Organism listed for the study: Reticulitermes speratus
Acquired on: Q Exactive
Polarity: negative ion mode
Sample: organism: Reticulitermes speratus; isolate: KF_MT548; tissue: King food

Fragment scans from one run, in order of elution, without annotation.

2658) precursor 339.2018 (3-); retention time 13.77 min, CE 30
High, above 50% of base peak:
146.938, 339.202
Mid, 15-50%:
102.948, 190.928
Low, below 15%:
83.480, 90.932, 91.572, 91.577, 103.919, 117.676, 134.922, 174.847, 183.011, 210.289, 314.682, 642.121, 844.332

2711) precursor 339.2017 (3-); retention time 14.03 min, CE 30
High, above 50% of base peak:
339.202
Mid, 15-50%:
102.948, 146.938
Low, below 15%:
90.932, 91.573, 177.971, 189.289, 190.158, 190.928, 249.288

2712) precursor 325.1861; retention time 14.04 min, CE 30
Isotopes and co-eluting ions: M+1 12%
High, above 50% of base peak:
325.186
Low, below 15%:
67.076, 103.919, 146.961, 174.955, 178.978, 183.011, 202.098, 212.879, 224.930, 279.858

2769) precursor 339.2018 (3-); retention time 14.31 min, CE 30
High, above 50% of base peak:
146.938, 339.201
Mid, 15-50%:
102.948
Low, below 15%:
84.153, 91.572, 91.577, 93.058, 115.859, 126.744, 190.928, 223.771, 230.395, 256.138, 311.579, 366.645, 840.476, 944.054

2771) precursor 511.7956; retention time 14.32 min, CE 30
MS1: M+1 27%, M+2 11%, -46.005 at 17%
High, above 50% of base peak:
82.015, 146.938, 238.237, 295.221, 315.759

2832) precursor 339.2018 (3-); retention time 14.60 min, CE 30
High, above 50% of base peak:
146.938, 339.201
Mid, 15-50%:
102.948, 190.928
Low, below 15%:
91.572, 91.577, 103.919, 106.431, 107.378, 111.364, 112.837, 134.923, 192.929, 251.704

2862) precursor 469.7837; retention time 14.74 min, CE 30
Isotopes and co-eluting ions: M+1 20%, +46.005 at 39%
High, above 50% of base peak:
91.575
Mid, 15-50%:
51.182, 52.512, 52.672, 53.661, 63.192, 72.586, 91.889, 109.637, 156.534, 171.684, 274.602

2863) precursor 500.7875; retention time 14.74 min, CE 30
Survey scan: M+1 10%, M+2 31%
High, above 50% of base peak:
124.898, 146.938, 155.096, 215.924, 292.177, 301.051, 329.689, 465.457

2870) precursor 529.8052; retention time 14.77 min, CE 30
High, above 50% of base peak:
56.004, 69.023, 86.895, 103.995

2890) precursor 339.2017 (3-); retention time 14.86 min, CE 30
High, above 50% of base peak:
146.938, 339.201
Mid, 15-50%:
102.948, 190.928
Low, below 15%:
70.747, 89.115, 90.932, 91.574, 91.579, 98.960, 103.919, 113.675, 192.840, 308.575, 392.816, 603.347

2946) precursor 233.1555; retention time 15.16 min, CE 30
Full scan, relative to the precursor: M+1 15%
High, above 50% of base peak:
233.155
Low, below 15%:
92.104, 100.925, 101.923, 110.971, 116.920, 144.942, 175.123

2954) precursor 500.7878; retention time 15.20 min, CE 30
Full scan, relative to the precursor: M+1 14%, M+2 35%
High, above 50% of base peak:
146.938
Mid, 15-50%:
73.912, 102.948, 124.097, 170.073, 218.871, 272.340, 282.024, 405.238, 415.280

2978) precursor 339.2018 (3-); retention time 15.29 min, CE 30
High, above 50% of base peak:
146.938, 339.201
Mid, 15-50%:
91.576, 102.948, 190.928
Low, below 15%:
76.322, 85.035, 265.903, 410.775, 708.793

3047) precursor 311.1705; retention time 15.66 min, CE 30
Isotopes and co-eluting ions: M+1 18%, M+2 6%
High, above 50% of base peak:
311.170
Mid, 15-50%:
174.956
Low, below 15%:
115.920, 146.960, 156.849, 158.978, 205.046, 268.830

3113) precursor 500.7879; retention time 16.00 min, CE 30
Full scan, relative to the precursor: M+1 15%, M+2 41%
High, above 50% of base peak:
52.977, 149.912, 177.813, 279.335, 306.199, 381.983, 420.072, 483.163

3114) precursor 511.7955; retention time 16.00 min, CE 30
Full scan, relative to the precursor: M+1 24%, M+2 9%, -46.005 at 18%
High, above 50% of base peak:
117.892, 141.187, 142.884, 223.031, 408.375

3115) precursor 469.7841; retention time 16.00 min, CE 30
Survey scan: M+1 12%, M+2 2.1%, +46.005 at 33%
High, above 50% of base peak:
65.986, 174.956, 222.085, 271.837, 287.067, 320.294, 415.991, 465.028

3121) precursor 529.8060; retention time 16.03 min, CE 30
High, above 50% of base peak:
91.577
Mid, 15-50%:
62.105, 65.152, 76.299, 146.449, 147.801, 163.389, 200.559, 218.637, 220.426, 404.931, 450.342

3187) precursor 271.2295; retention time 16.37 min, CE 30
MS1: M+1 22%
High, above 50% of base peak:
225.223, 271.229
Low, below 15%:
70.901, 134.962, 144.897, 224.965, 226.226, 227.989

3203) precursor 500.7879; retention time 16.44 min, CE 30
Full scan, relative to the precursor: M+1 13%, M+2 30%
High, above 50% of base peak:
91.573, 91.579
Mid, 15-50%:
62.693, 67.103, 77.185, 84.052, 97.635, 100.622, 115.788, 219.040, 235.427, 235.532, 253.274

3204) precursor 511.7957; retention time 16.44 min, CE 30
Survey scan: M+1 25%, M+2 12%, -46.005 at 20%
High, above 50% of base peak:
91.573
Mid, 15-50%:
71.209, 82.791, 146.938, 181.243, 182.240, 189.906, 283.848, 359.461

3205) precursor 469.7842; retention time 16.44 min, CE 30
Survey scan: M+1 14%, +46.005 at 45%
High, above 50% of base peak:
72.038, 75.955, 174.957
Mid, 15-50%:
72.043

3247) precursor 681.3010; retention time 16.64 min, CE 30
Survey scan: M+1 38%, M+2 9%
High, above 50% of base peak:
681.298
Mid, 15-50%:
78.958, 653.307
Low, below 15%:
54.034, 447.137, 628.989

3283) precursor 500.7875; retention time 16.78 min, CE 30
High, above 50% of base peak:
85.022, 85.121, 129.065, 291.874, 352.797

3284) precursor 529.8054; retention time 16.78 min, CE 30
High, above 50% of base peak:
61.888, 82.103, 429.243, 436.010, 447.731

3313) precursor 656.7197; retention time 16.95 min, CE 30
High, above 50% of base peak:
96.924, 123.981, 159.207, 181.991, 576.693

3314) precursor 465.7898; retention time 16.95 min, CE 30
High, above 50% of base peak:
91.577, 174.956
Mid, 15-50%:
91.572, 99.701, 157.405, 286.096, 379.896

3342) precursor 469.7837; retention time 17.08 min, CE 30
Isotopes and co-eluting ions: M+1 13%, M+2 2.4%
High, above 50% of base peak:
91.573
Mid, 15-50%:
54.402, 57.523, 59.562, 60.381, 61.297, 74.864, 95.258, 130.769, 147.461, 159.010, 174.957

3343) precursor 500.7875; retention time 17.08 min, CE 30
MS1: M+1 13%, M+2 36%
High, above 50% of base peak:
54.009, 65.973, 71.939, 138.020, 171.137, 241.963, 245.736, 284.044, 297.698, 398.043

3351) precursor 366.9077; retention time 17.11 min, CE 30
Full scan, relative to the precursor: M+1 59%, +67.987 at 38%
High, above 50% of base peak:
146.961, 174.956
Mid, 15-50%:
57.088, 63.963, 194.045, 290.084, 301.103, 307.084

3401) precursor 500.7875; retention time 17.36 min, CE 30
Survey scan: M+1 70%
High, above 50% of base peak:
62.903, 83.051, 199.912, 388.271

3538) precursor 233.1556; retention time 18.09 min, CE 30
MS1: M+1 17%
High, above 50% of base peak:
233.155
Low, below 15%:
100.925, 101.924, 103.919, 115.920, 116.920, 117.919, 117.928, 129.830, 131.137, 144.942

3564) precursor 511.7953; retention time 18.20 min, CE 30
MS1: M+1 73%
High, above 50% of base peak:
91.575
Mid, 15-50%:
69.158, 71.336, 71.890, 93.399, 190.929, 243.692, 304.240, 463.621

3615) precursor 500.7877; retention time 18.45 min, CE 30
High, above 50% of base peak:
72.008, 76.052, 134.076, 193.249, 264.823, 314.064, 438.348

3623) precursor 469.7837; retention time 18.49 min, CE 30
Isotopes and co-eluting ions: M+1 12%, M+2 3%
High, above 50% of base peak:
106.961, 174.222, 183.795, 271.840, 278.316, 357.840, 363.411, 376.300, 377.209, 449.987

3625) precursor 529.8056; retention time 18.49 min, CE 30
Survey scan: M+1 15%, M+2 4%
High, above 50% of base peak:
59.052, 82.053, 85.047, 118.996, 340.657, 513.280

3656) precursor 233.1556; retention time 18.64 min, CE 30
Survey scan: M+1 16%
High, above 50% of base peak:
233.155
Low, below 15%:
91.075, 100.925, 101.924, 102.931, 103.919, 115.920, 116.920, 116.927, 159.907, 171.173

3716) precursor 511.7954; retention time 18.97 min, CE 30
High, above 50% of base peak:
91.576, 146.937
Mid, 15-50%:
52.473, 52.784, 55.993, 56.610, 56.879, 57.752, 62.364, 82.539, 90.881, 181.265

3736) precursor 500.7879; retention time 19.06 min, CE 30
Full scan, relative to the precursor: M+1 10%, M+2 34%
High, above 50% of base peak:
91.575
Mid, 15-50%:
50.921, 56.372, 56.375, 62.855, 69.378, 104.141, 112.604, 332.661, 339.535
Low, below 15%:
51.281, 56.544

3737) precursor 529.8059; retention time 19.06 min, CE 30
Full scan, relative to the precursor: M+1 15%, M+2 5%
High, above 50% of base peak:
54.030, 97.062, 124.903, 150.023, 372.135, 461.473, 483.565
